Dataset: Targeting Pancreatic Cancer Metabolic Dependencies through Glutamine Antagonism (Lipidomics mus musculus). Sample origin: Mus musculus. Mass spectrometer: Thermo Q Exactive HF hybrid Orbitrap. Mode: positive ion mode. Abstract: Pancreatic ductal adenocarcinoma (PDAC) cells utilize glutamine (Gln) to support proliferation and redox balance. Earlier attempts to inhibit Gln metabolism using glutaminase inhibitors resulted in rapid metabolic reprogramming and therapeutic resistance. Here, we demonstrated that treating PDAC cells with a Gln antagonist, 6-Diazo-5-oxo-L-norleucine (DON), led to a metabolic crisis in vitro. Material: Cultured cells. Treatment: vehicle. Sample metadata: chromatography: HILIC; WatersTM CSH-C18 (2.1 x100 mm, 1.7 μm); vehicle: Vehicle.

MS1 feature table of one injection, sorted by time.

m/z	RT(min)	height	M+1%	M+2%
698.2550	0.14	9.5e4	72	46
365.2659	0.16	1.9e5	20	-
443.3046	0.16	1.3e5	-	-
447.3472	0.16	8.8e4	32	-
441.2974	0.16	7.5e4	-	-
624.2365	0.16	6.6e4	50	31
371.1010	0.16	5.7e4	-	-
1621.9633	0.16	3.5e4	-	-
445.3204	0.16	3.4e4	-	-
416.2855	0.16	2.7e4	-	-
553.1965	0.16	2.6e4	-	-
533.4427	0.16	2.4e4	-	-
362.1806	0.16	2.3e4	-	-
432.3324	0.16	2.0e4	-	-
401.2937	0.16	1.8e4	-	-
454.2641	0.19	1.8e5	19	-
354.2486	0.19	1.8e5	13	-
469.1674	0.19	1.8e5	24	-
489.1493	0.19	1.8e5	-	-
464.2484	0.19	1.7e5	24	-
492.2794	0.19	1.7e5	-	-
548.3475	0.19	1.4e5	36	-
486.3269	0.19	1.3e5	-	-
466.2274	0.19	1.3e5	-	-
494.2591	0.19	1.2e5	35	-
394.3466	0.19	9.9e4	36	-
453.1722	0.19	9.5e4	-	-
431.1914	0.19	8.8e4	-	-
498.2907	0.19	8.1e4	-	-
666.3329	0.19	8.1e4	-	-
386.2383	0.19	7.8e4	28	-
486.1912	0.19	7.7e4	-	-
471.1831	0.19	7.3e4	-	-
477.2436	0.19	7.2e4	-	-
550.2173	0.19	6.3e4	53	-
501.2436	0.19	6.2e4	-	-
465.2435	0.19	5.2e4	-	-
356.2274	0.19	5.0e4	-	-
421.3289	0.19	4.8e4	43	-
447.1864	0.19	4.6e4	-	-
446.2960	0.19	3.9e4	-	-
415.2115	0.19	3.7e4	-	-
393.2114	0.19	3.1e4	-	-
400.2540	0.19	2.9e4	-	-
663.4538	0.19	2.9e4	-	-
1721.9563	0.19	2.9e4	-	-
414.2694	0.19	2.8e4	-	-
445.3606	0.19	2.7e4	-	-
413.3623	0.19	2.7e4	-	-
428.2853	0.19	2.4e4	-	-
518.5142	0.19	2.3e4	-	-
449.2351	0.19	2.1e4	-	-
447.7123	0.19	2.0e4	-	-
384.2589	0.19	2.0e4	-	-
359.1696	0.19	2.0e4	-	-
370.2947	0.19	1.9e4	-	-
366.2479	0.19	1.8e4	-	-
846.2923	0.19	1.7e4	-	-
372.2225	0.19	1.6e4	-	-
452.7753	0.19	1.6e4	-	-
847.2930	0.19	1.6e4	-	-
385.3310	0.19	1.5e4	-	-
437.1939	0.19	1.5e4	-	-
370.2431	0.19	1.4e4	-	-
352.3208	0.21	1.1e5	28	-
508.2383	0.21	6.4e4	-	-
354.3363	0.21	4.6e4	-	-
430.2651	0.21	3.0e4	-	-
366.3727	0.21	3.0e4	-	-
482.4048	0.21	1.8e4	-	-
451.4069	0.21	1.5e4	-	-
454.3275	0.23	4.7e4	-	-
521.3149	0.23	3.4e4	-	-
447.2339	0.23	2.7e4	-	-
433.3681	0.23	2.2e4	-	-
576.5558	0.23	1.5e4	-	-
774.2719	0.23	1.4e4	-	-
636.3079	0.23	1.3e4	-	-
532.5300	0.25	2.2e4	-	-
353.0983	0.25	2.2e4	-	-
450.0609	0.28	4.9e4	-	-
1821.9475	0.28	1.4e4	-	-
384.2227	0.30	4.9e4	24	-
515.4128	0.30	3.4e4	-	-
360.3235	0.30	3.1e4	-	-
435.3378	0.30	2.7e4	-	-
487.3303	0.30	2.2e4	-	-
385.3463	0.30	2.1e4	-	-
405.3000	0.32	5.0e4	28	-
450.4078	0.32	4.0e4	-	-
428.2491	0.32	2.0e4	-	-
562.5403	0.32	2.0e4	-	-
383.3304	0.32	1.4e4	-	-
372.1842	0.36	1.3e4	-	-
361.2347	0.39	3.1e4	17	-
473.2648	0.39	2.7e4	-	-
477.3685	0.39	1.8e4	-	-
540.3168	0.41	1.4e4	38	-
593.3087	0.45	1.5e4	-	-
551.9131	0.45	1.3e4	-	-
607.3245	0.50	1.5e4	52	-
457.2770	0.52	1.8e4	-	-
550.9114	0.59	3.9e4	-	-
355.1490	0.65	1.6e4	-	-
419.2755	0.69	3.6e4	-	-
399.1781	0.69	3.5e4	-	-
429.3689	0.69	2.3e4	-	-
448.3273	0.69	1.4e4	-	-
533.8847	0.72	1.0e5	-	-
537.8790	0.72	8.9e4	16	-
555.8896	0.72	5.0e4	-	-
399.2508	0.72	4.2e4	-	-
597.9369	0.72	4.1e4	-	-
387.3216	0.72	3.3e4	-	-
578.9058	0.72	2.5e4	-	-
535.8832	0.72	2.2e4	-	-
450.0644	0.74	1.8e4	-	-
411.0938	0.78	8.1e4	19	16
355.3317	0.78	5.3e4	29	-
413.3378	0.83	2.8e4	-	-
485.1127	0.91	2.5e4	-	-
461.2853	0.94	1.6e5	19	-
441.1887	0.94	9.7e4	-	-
490.3375	0.94	8.2e4	-	-
448.2910	0.94	3.1e4	-	-
476.3217	0.94	2.0e4	-	-
461.3581	1.02	3.3e4	-	-
361.2347	1.02	1.7e4	-	-
383.2041	1.07	1.3e5	21	-
652.0534	1.09	1.4e5	20	-
674.0353	1.09	8.6e4	-	-
772.0024	1.09	2.2e4	-	-
630.0715	1.11	1.7e5	19	-
608.0895	1.11	1.7e5	18	-
374.0370	1.11	1.4e5	-	-
686.0991	1.11	6.6e4	20	-
708.0812	1.11	3.9e4	-	-
426.9919	1.11	3.1e4	-	-
405.0094	1.11	2.7e4	-	-
419.2755	1.11	1.9e4	-	-
540.3170	1.11	1.8e4	39	-
666.1341	1.11	1.6e4	-	-
392.0345	1.11	1.4e4	-	-
589.0446	1.11	1.3e4	-	-
533.8849	1.13	1.2e5	20	-
357.0555	1.13	7.5e4	-	-
537.8792	1.13	5.5e4	-	-
593.9425	1.13	3.3e4	-	-
370.0523	1.13	3.2e4	-	-
593.9061	1.13	3.0e4	-	-
564.0506	1.13	2.8e4	-	-
500.3225	1.13	1.5e4	-	-
560.0795	1.13	1.4e4	-	-
1194.0910	1.16	1.5e5	-	-
1196.0880	1.16	1.4e5	-	-
717.0614	1.16	1.4e5	-	-
709.0734	1.16	1.3e5	-	-
1192.0936	1.16	1.2e5	-	-
1198.0854	1.16	9.2e4	-	-
446.0542	1.16	9.0e4	-	-
359.1035	1.16	8.9e4	-	-
1190.0968	1.16	6.7e4	-	-
719.0584	1.16	6.3e4	-	-
542.0685	1.16	5.5e4	-	-
391.0535	1.16	3.7e4	-	-
393.0504	1.16	3.7e4	-	-
356.0757	1.16	3.6e4	-	-
982.0788	1.16	3.2e4	-	-
1188.1002	1.16	3.0e4	-	-
707.0766	1.16	2.9e4	-	-
716.5433	1.16	2.7e4	-	-
450.0483	1.16	2.6e4	-	-
368.0284	1.16	1.4e4	-	-
568.1850	1.18	1.4e5	-	-
444.0571	1.18	8.5e4	-	-
546.2031	1.18	7.1e4	-	-
448.0513	1.18	6.6e4	-	-
499.0573	1.18	5.2e4	-	-
497.0599	1.18	4.1e4	-	-
378.0579	1.18	1.8e4	-	-
450.4007	1.18	1.3e4	-	-
406.1322	1.20	1.7e5	-	-
537.1952	1.20	9.8e4	-	-
365.1055	1.20	8.2e4	-	-
400.0403	1.20	2.5e4	-	-
432.2807	1.22	1.2e5	-	-
388.2542	1.22	1.1e5	-	-
476.3069	1.22	9.1e4	-	-
405.2458	1.24	1.9e4	-	-
613.0057	1.26	2.0e5	-	-
654.0689	1.26	1.9e5	-	-
695.0084	1.26	1.8e5	-	-
374.0561	1.26	1.7e5	-	-
356.0455	1.26	1.6e5	-	-
777.0117	1.26	1.6e5	-	-
351.2504	1.26	1.6e5	26	-
560.9923	1.26	1.5e5	-	-
654.9697	1.26	1.5e5	-	-
791.0271	1.26	1.4e5	-	-
425.2874	1.26	1.4e5	36	-
722.9568	1.26	1.3e5	-	-
478.9888	1.26	1.2e5	-	-
859.0146	1.26	1.2e5	-	-
790.9438	1.26	9.6e4	-	-
409.1833	1.26	9.1e4	-	-
453.2093	1.26	8.7e4	-	-
628.9796	1.26	8.4e4	-	-
574.9246	1.26	8.1e4	-	-
588.9402	1.26	7.7e4	-	-
598.9892	1.26	7.3e4	-	-
560.0288	1.26	7.2e4	-	-
365.2663	1.26	7.2e4	-	-
411.1625	1.26	7.1e4	-	-
872.9472	1.26	6.8e4	-	-
844.9993	1.26	6.8e4	-	-
546.9762	1.26	6.7e4	-	-
574.0446	1.26	6.6e4	-	-
492.0416	1.26	6.6e4	-	-
680.9925	1.26	6.6e4	-	-
738.9314	1.26	6.5e4	-	-
886.9630	1.26	6.2e4	-	-
457.2774	1.26	6.1e4	-	-
762.9957	1.26	6.0e4	-	-
519.0525	1.26	5.9e4	-	-
820.9336	1.26	5.6e4	-	-
710.9819	1.26	5.5e4	-	-
954.9484	1.26	5.4e4	-	-
448.0155	1.26	5.3e4	-	-
421.3287	1.26	5.1e4	-	-
478.0260	1.26	5.0e4	-	-
694.9256	1.26	4.5e4	-	-
353.1571	1.26	4.3e4	-	-
858.9314	1.26	3.8e4	-	-
453.1670	1.26	3.6e4	-	-
518.9241	1.29	1.9e5	-	-
764.9333	1.29	1.8e5	-	-
980.9523	1.29	1.6e5	-	-
682.9300	1.29	1.6e5	-	-
1046.9822	1.29	1.5e5	-	-
868.9597	1.29	1.5e5	-	-
652.9410	1.29	1.5e5	-	-
441.1884	1.29	1.5e5	-	-
425.2144	1.29	1.5e5	19	-
365.1570	1.29	1.4e5	-	-
441.2974	1.29	1.4e5	-	-
570.9376	1.29	1.4e5	-	-
600.9273	1.29	1.3e5	-	-
928.9392	1.29	1.1e5	-	-
832.9213	1.29	1.1e5	-	-
802.9313	1.29	1.1e5	-	-
786.9573	1.29	1.1e5	-	-
966.9373	1.29	1.0e5	-	-
488.9346	1.29	9.7e4	-	-
520.0517	1.29	9.7e4	-	-
704.9546	1.29	9.0e4	-	-
368.9334	1.29	8.7e4	-	-
588.0393	1.29	8.6e4	-	-
548.9158	1.29	8.4e4	-	-
530.0184	1.29	8.2e4	-	-
436.9208	1.29	8.2e4	-	-
473.2510	1.29	8.1e4	-	-
642.9957	1.29	7.5e4	-	-
750.9181	1.29	7.4e4	-	-
1062.9564	1.29	7.1e4	-	-
441.2612	1.29	7.0e4	-	-
936.9471	1.29	7.0e4	-	-
1032.9673	1.29	7.0e4	-	-
914.9236	1.29	6.9e4	-	-
720.9284	1.29	5.9e4	-	-
792.9858	1.29	5.7e4	-	-
622.9517	1.29	5.3e4	-	-
706.9820	1.29	5.1e4	-	-
782.9538	1.29	5.0e4	-	-
750.9605	1.29	5.0e4	-	-
427.1365	1.29	4.9e4	-	-
854.9449	1.29	4.8e4	-	-
405.1858	1.29	4.8e4	-	-
390.0301	1.29	4.5e4	-	-
390.9573	1.29	4.1e4	-	-
367.2243	1.29	3.8e4	-	-
355.1491	1.29	3.6e4	-	-
508.9908	1.29	3.5e4	-	-
794.9243	1.29	3.3e4	-	-
359.1617	1.29	2.9e4	-	-
884.9345	1.32	8.7e4	-	-
361.1257	1.32	3.1e4	-	-
393.2975	1.32	2.0e4	-	-
369.2244	1.32	1.4e4	-	-
413.2663	1.32	1.4e4	-	-
365.1935	1.35	1.8e5	-	-
381.1674	1.37	8.3e4	-	-
624.2369	1.37	1.7e4	-	-
485.3589	1.39	5.5e4	31	-
468.3897	1.39	2.2e4	-	-
501.0867	1.41	7.3e4	31	21
371.1013	1.41	4.7e4	24	-
463.1305	1.41	2.7e4	-	-
356.2911	1.41	2.1e4	-	-
445.1206	1.41	2.0e4	-	-
470.2326	1.41	1.9e4	-	-
485.1127	1.41	1.9e4	-	-
362.3054	1.41	1.9e4	-	-
400.2906	1.41	1.7e4	-	-
367.2692	1.41	1.6e4	-	-
384.2957	1.41	1.6e4	-	-
550.1995	1.41	1.4e4	-	-
366.2124	1.41	1.4e4	-	-
364.1908	1.44	8.0e4	-	-
444.3014	1.44	2.6e4	-	-
442.3380	1.44	2.2e4	23	-
374.0371	1.44	1.9e4	-	-
538.1453	1.44	1.7e4	-	-
519.1889	1.46	1.1e5	28	54
512.2437	1.46	4.3e4	41	-
432.1035	1.46	3.9e4	24	-
458.0450	1.46	2.8e4	20	42
534.3276	1.46	1.4e4	-	-
578.1570	1.46	1.4e4	-	-
425.1363	1.48	1.0e5	22	-
387.1804	1.48	7.7e4	28	-
477.1781	1.48	7.1e4	22	49
445.2341	1.48	6.0e4	28	-
398.2596	1.48	5.3e4	28	-
394.1475	1.48	2.4e4	24	-
350.3331	1.48	2.2e4	-	-
352.0552	1.48	1.9e4	-	-
435.1674	1.48	1.5e4	-	-
532.4399	1.48	1.4e4	41	-
500.3797	1.50	2.5e4	24	-
503.2940	1.50	2.1e4	33	-
356.0758	1.50	2.0e4	-	-
554.4168	1.50	1.6e4	-	-
393.0761	1.50	1.6e4	-	-
409.1623	1.52	5.5e4	22	-
449.3488	1.52	2.1e4	25	-
558.4217	1.52	1.5e4	38	-
550.2180	1.52	1.4e4	-	-
505.2699	1.55	3.0e4	30	-
434.3127	1.55	2.8e4	-	-
390.3368	1.55	2.2e4	-	-
558.3853	1.55	2.1e4	-	-
514.3589	1.55	1.6e4	-	-
399.2280	1.57	4.8e4	22	-
388.2748	1.57	3.0e4	27	-
359.1053	1.57	1.8e4	-	-
428.1093	1.57	1.4e4	-	-
599.3908	1.59	4.4e4	36	-
359.2118	1.59	3.0e4	-	-
422.1788	1.59	1.6e4	-	-
463.0808	1.59	1.5e4	-	-
470.3326	1.59	1.3e4	-	-
378.0580	1.61	2.4e4	-	-
408.1405	1.61	1.5e4	-	-
405.1660	1.61	1.3e4	-	-
381.1215	1.61	1.3e4	-	-
466.3218	1.63	1.3e5	32	5
614.4843	1.63	1.8e4	-	-
443.1128	1.63	1.7e4	-	-
612.1816	1.63	1.7e4	-	-
384.7723	1.63	1.6e4	-	-
758.2226	1.63	1.5e4	-	-
555.8900	1.65	6.0e4	-	-
387.1738	1.65	2.4e4	27	-
385.9875	1.65	2.0e4	-	-
362.1598	1.65	1.9e4	-	-
464.3583	1.68	2.5e4	-	-
387.1931	1.68	2.2e4	29	-
397.1399	1.68	1.5e4	-	-
478.2647	1.68	1.4e4	-	-
477.0966	1.70	5.6e4	22	8
442.1251	1.70	4.6e4	21	-
439.1504	1.70	4.6e4	19	-
373.1211	1.70	3.7e4	18	-
691.3055	1.70	3.6e4	32	-
415.1059	1.70	3.5e4	22	29
499.0787	1.70	3.0e4	-	-
398.1739	1.70	2.8e4	-	-
570.4580	1.70	2.4e4	-	-
419.2757	1.70	1.9e4	-	-
500.0830	1.70	1.6e4	-	-
385.2739	1.70	1.5e4	-	-
669.3235	1.70	1.3e4	-	-
477.1062	1.70	1.3e4	-	-
491.2602	1.72	1.4e5	23	-
473.2649	1.72	1.9e4	-	-
671.3370	1.72	1.4e4	38	-
521.1539	1.72	1.4e4	-	-
461.2856	1.72	1.3e4	-	-
597.9372	1.74	4.9e4	-	-
578.9060	1.74	4.8e4	-	-
533.8849	1.74	3.6e4	-	-
535.8839	1.74	2.6e4	-	-
538.8821	1.74	2.3e4	-	-
537.9158	1.74	1.9e4	-	-
526.4318	1.76	3.0e4	28	-
422.1562	1.76	1.5e4	-	-
430.2857	1.76	1.3e4	-	-
444.3016	1.81	1.6e4	-	-
542.3904	1.83	1.4e4	-	-
482.4054	1.85	3.5e4	26	-
